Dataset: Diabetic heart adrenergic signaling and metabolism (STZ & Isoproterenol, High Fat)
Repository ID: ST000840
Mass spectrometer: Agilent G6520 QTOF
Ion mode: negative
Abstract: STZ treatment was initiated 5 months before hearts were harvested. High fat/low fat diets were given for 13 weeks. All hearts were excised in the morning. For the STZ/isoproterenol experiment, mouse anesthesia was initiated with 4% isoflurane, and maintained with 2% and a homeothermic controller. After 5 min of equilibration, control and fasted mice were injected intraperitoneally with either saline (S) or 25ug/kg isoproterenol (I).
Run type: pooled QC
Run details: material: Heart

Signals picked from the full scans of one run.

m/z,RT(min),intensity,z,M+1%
626.503,1.62,9.0e3,1,48
671.241,1.87,1.4e4,1,40
556.300,1.90,2.2e4,1,29
575.304,1.90,5.3e3,1,45
626.321,1.92,3.2e4,1,40
628.306,1.92,2.7e4,1,34
554.314,1.92,2.3e4,1,32
578.312,1.92,1.6e4,1,47
437.236,1.92,1.0e4,1,30
552.291,1.92,9.7e3,-,-
697.270,1.92,9.6e3,1,39
582.335,1.92,7.6e3,1,33
627.505,1.92,6.5e3,-,-
446.173,1.92,5.4e3,-,-
701.471,1.92,4.8e3,1,49
566.300,1.92,4.8e3,1,40
602.287,1.93,2.6e4,1,37
530.280,1.93,1.3e4,1,34
598.291,1.93,7.3e3,-,-
480.289,1.93,6.3e3,-,-
435.233,1.93,6.2e3,1,28
413.272,1.95,3.1e4,1,27
481.217,1.95,1.1e4,1,29
409.218,1.95,9.7e3,1,24
416.287,1.95,7.1e3,-,-
433.219,1.95,6.8e3,-,-
727.966,1.95,5.0e3,1,18
309.209,1.97,3.1e4,1,26
995.976,1.97,2.8e4,1,26
327.217,1.97,2.4e4,1,27
305.233,1.97,6.2e3,1,26
695.285,2.00,1.7e4,1,41
461.271,2.00,1.5e4,1,33
277.108,2.00,9.9e3,1,19
415.285,2.02,2.6e4,-,-
389.247,2.02,1.2e4,-,-
463.283,2.02,5.6e3,-,-
417.270,2.02,5.2e3,-,-
59.010,2.03,2.6e4,-,-
590.528,2.03,1.1e4,1,46
473.199,2.03,1.0e4,1,30
279.219,2.05,1.5e5,1,21
283.248,2.05,2.6e4,1,20
121.033,2.05,1.9e4,-,-
303.218,2.05,1.2e4,1,27
285.209,2.05,9.4e3,1,24
331.249,2.05,8.0e3,1,24
336.311,2.08,3.1e4,1,31
445.168,2.08,2.0e4,-,-
329.234,2.08,1.8e4,1,26
618.558,2.08,1.2e4,1,45
281.235,2.10,2.1e5,1,19
255.220,2.11,1.1e5,1,18
405.139,2.11,1.1e4,1,34
461.337,2.11,7.3e3,-,-
223.016,2.13,1.5e4,1,21
239.047,2.13,1.2e4,1,23
165.032,2.13,1.0e4,-,-
641.546,2.13,7.3e3,-,-
297.033,2.13,7.0e3,1,30
725.509,2.13,5.9e3,1,55
650.549,2.13,5.8e3,-,-
790.510,2.16,2.6e5,1,49
793.556,2.16,1.7e4,1,53
848.472,2.16,6.7e3,1,47
819.589,2.16,5.5e3,-,-
626.503,2.18,4.7e4,-,-
391.241,2.18,1.8e4,1,23
680.524,2.18,1.7e4,-,-
421.127,2.18,8.5e3,1,31
258.062,2.18,8.3e3,-,-
577.319,2.18,8.1e3,-,-
822.556,2.18,5.5e3,1,45
668.549,2.18,5.0e3,-,-
703.480,2.20,3.7e4,1,46
670.562,2.20,1.6e4,1,45
393.250,2.20,8.3e3,1,23
629.462,2.21,6.3e4,1,38
279.029,2.21,6.6e3,1,13
729.495,2.21,4.8e3,1,51
1091.202,2.23,6.2e3,1,65
731.506,2.23,5.7e3,1,56
627.453,2.25,8.4e4,-,-
659.485,2.25,8.8e3,-,-
656.496,2.26,6.8e4,1,63
709.915,2.26,4.9e3,-,-
653.466,2.28,2.6e5,-,-
655.477,2.28,1.7e5,-,-
654.478,2.28,1.1e5,-,-
684.570,2.28,2.6e4,-,-
955.939,2.33,4.9e5,1,19
682.560,2.33,4.0e4,-,-
982.956,2.33,2.1e4,1,22
685.568,2.33,1.2e4,1,63
134.886,2.33,8.2e3,-,-
681.497,2.35,2.6e4,-,-
683.555,2.35,2.2e4,-,-
679.500,2.35,2.1e4,-,-
614.504,2.35,1.9e4,1,40
642.534,2.35,1.1e4,1,39
116.921,2.35,5.0e3,1,14
441.113,2.36,2.5e4,1,33
119.028,2.36,1.5e4,1,8
211.068,2.36,5.1e3,1,18
355.094,2.38,5.0e3,-,-
277.046,2.38,4.6e3,-,-
530.280,2.40,1.1e5,1,27
313.084,2.40,3.3e4,1,13
277.108,2.40,1.3e4,1,15
592.340,2.40,8.9e3,2,66
514.283,2.40,6.5e3,-,-
1171.604,2.40,5.4e3,1,67
552.289,2.41,6.0e4,1,31
121.033,2.41,2.6e4,-,-
528.286,2.41,1.5e4,1,36
327.217,2.41,8.9e3,1,28
1125.634,2.41,8.0e3,-,-
303.218,2.41,6.5e3,1,19
1098.607,2.41,5.3e3,-,-
626.322,2.43,3.4e5,1,36
578.321,2.43,1.4e5,1,32
580.332,2.43,1.2e5,1,30
481.216,2.43,2.5e4,1,32
504.288,2.43,2.1e4,1,30
433.217,2.43,1.8e4,1,22
598.294,2.43,1.7e4,1,35
630.325,2.43,1.4e4,-,-
538.328,2.43,1.4e4,1,30
297.229,2.43,9.6e3,-,-
513.206,2.43,8.9e3,-,-
976.534,2.43,7.6e3,1,51
457.216,2.43,7.4e3,-,-
295.213,2.43,7.3e3,-,-
1122.634,2.43,6.3e3,1,106
459.231,2.43,6.2e3,-,-
483.230,2.43,6.1e3,1,42
1004.563,2.43,6.0e3,1,53
1149.665,2.43,5.9e3,-,-
1073.625,2.43,4.7e3,1,59
554.323,2.45,3.8e5,1,28
435.232,2.45,2.5e4,1,28
506.303,2.45,1.5e4,1,41
152.987,2.45,7.3e3,-,-
1049.624,2.45,6.7e3,-,-
461.247,2.45,4.6e3,1,40
1101.652,2.45,4.6e3,1,58
582.353,2.46,3.3e5,1,30
556.305,2.46,1.2e5,1,26
480.289,2.46,6.2e4,1,28
409.218,2.46,4.9e4,1,23
508.319,2.46,4.9e4,1,27
494.303,2.46,1.2e4,1,30
463.263,2.46,1.1e4,-,-
1077.660,2.46,9.7e3,1,60
522.334,2.46,9.3e3,1,31
540.314,2.46,8.7e3,-,-
464.270,2.46,7.4e3,1,29
584.338,2.48,8.2e4,1,28
437.248,2.48,4.8e4,1,24
932.564,2.48,1.2e4,1,51
533.281,2.48,8.8e3,-,-
904.534,2.48,6.9e3,1,47
960.593,2.48,6.2e3,1,52
946.578,2.48,4.6e3,1,56
560.308,2.50,2.8e4,1,28
1053.625,2.50,8.3e3,1,52
111.012,2.55,2.4e4,-,-
498.909,2.65,7.1e3,1,14
489.256,2.76,8.7e3,1,32
279.025,2.78,4.5e4,1,13
243.049,2.79,2.8e4,1,14
302.051,2.79,5.5e3,-,-
582.213,2.86,2.2e4,1,33
546.238,2.88,5.8e3,1,36
327.217,2.89,2.6e4,1,28
1071.506,2.89,7.9e3,1,60
524.257,2.91,8.0e5,1,29
1049.525,2.91,2.8e4,1,60
473.262,2.91,9.1e3,1,37
528.283,2.91,8.8e3,1,24
421.209,2.93,5.6e5,1,22
1025.525,2.93,8.7e3,1,68
500.257,2.94,1.2e5,1,29
303.218,2.94,5.9e3,1,22
460.263,2.96,9.4e3,1,29
462.279,2.98,4.5e4,1,26
121.022,2.98,6.4e3,-,-
1003.542,2.98,5.8e3,1,53
321.195,2.98,4.9e3,1,28
1005.557,2.99,6.9e3,1,50
196.027,2.99,6.0e3,-,-
412.948,2.99,5.0e3,-,-
476.258,3.01,6.2e4,1,27
368.960,3.01,3.5e4,1,8
307.180,3.01,6.5e3,1,22
337.190,3.01,6.1e3,1,21
381.219,3.01,5.4e3,1,21
478.274,3.03,1.1e5,1,26
436.264,3.03,6.3e4,1,25
293.165,3.06,3.5e4,1,16
